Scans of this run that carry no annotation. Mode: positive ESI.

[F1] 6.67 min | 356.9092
90.977 100
220.934 82
288.921 39
287.885 3
89.060 2
102.068 1

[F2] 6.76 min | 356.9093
90.977 100
220.934 86
288.922 39
287.885 3
89.060 2

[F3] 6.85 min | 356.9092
90.977 100
220.934 78
288.922 37
287.885 4
308.741 2
308.710 2
89.060 1
158.964 1

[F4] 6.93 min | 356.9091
90.977 100
220.934 88
288.922 38
287.885 4
158.964 1
89.060 1

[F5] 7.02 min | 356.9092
90.977 100
220.935 78
288.922 35
287.885 3
308.719 2
133.086 2
308.754 2
308.676 1

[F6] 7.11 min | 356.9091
90.977 100
220.934 89
288.922 38
287.885 3
308.709 2
89.060 1
308.742 1

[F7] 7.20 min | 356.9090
90.977 100
220.934 82
288.921 39
287.885 4
89.060 2
308.689 1

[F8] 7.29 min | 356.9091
90.977 100
220.934 83
288.921 38
287.885 3
89.060 2
133.086 1

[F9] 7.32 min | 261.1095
261.109 100
237.908 32
84.960 7
126.103 3
91.077 3

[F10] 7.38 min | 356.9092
90.977 100
220.934 78
288.922 45
287.885 3
89.060 1
158.964 1

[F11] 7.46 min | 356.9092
90.977 100
220.934 82
288.922 43
287.885 3
89.060 1
158.964 1
233.227 1

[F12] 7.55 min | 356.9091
90.977 100
220.934 84
288.922 38
287.886 4
89.060 2
133.086 2
308.725 2
308.692 2

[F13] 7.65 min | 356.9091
90.977 100
220.934 85
288.922 36
287.884 3
89.060 2
308.702 2
308.733 1
133.085 1
158.964 1

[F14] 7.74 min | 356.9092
90.977 100
220.934 84
288.922 37
287.886 3
89.060 2
158.964 1

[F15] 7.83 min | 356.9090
90.977 100
220.934 77
288.922 40
287.885 3
89.060 2

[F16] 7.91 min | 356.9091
90.977 100
220.934 78
288.922 36
287.884 3
158.964 1
133.086 1
89.060 1

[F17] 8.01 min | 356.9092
90.977 100
220.934 82
288.922 38
287.885 3
89.060 2
181.069 1

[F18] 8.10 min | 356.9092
90.977 100
220.934 72
288.922 35
287.885 3
308.700 2
89.061 1
339.234 1
158.964 1
308.665 1

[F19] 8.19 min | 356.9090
90.977 100
220.934 78
288.922 35
287.885 3
308.686 2
89.060 2
133.086 1

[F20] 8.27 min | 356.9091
90.977 100
220.934 90
288.922 37
287.885 2
308.676 2
89.060 2
133.086 2
308.708 1

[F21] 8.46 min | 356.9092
90.977 100
220.934 86
288.922 36
287.886 2
89.060 2
158.964 2
177.112 1
133.086 1

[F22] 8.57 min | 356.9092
90.977 100
220.934 83
288.922 37
287.885 2
308.672 2
89.060 2
308.708 2

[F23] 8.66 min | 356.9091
90.977 100
220.934 77
288.921 37
287.885 2
89.060 2

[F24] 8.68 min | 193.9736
135.044 100
170.957 82
130.017 78
111.969 46
170.973 43
152.947 42
129.979 24
141.970 19
148.027 15
142.978 14

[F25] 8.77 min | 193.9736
135.044 100
130.017 65
170.958 51
152.947 40
170.973 27
111.968 22
141.970 17
142.978 13
129.980 12
148.027 12

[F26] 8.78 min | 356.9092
90.977 100
220.934 79
288.922 35
287.885 2
89.060 2
308.697 2
308.728 1
133.086 1

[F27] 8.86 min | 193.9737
135.044 100
130.017 67
170.958 53
152.947 43
170.973 40
111.969 37
141.970 21
148.027 17
193.973 12
129.979 12

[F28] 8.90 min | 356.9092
90.977 100
220.934 87
288.922 42
287.885 3
308.696 2
133.086 2
308.727 2
89.060 1

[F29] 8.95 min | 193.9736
135.044 100
130.017 53
170.957 41
111.969 33
152.947 31
170.973 26
141.970 15
108.961 14
149.059 12
148.027 11

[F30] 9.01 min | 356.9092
90.977 100
220.934 81
288.922 34
287.885 3
308.721 2
308.688 2
133.086 1
238.946 1
234.816 1
237.127 1

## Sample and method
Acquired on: Q Exactive
Preparation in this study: Cells extracted with 20% MeOH; supernatants enriched and desalted by PPL solid phase extraction. Q Exactive, top5 DDA MS/MS, positive mode.
Run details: method: Q Exactive, positive mode, top5 DDA; material: standard 7-hydroxy-L-NGG; run type: standard
Title: Pseudonitzschia Cell Extracts 191228
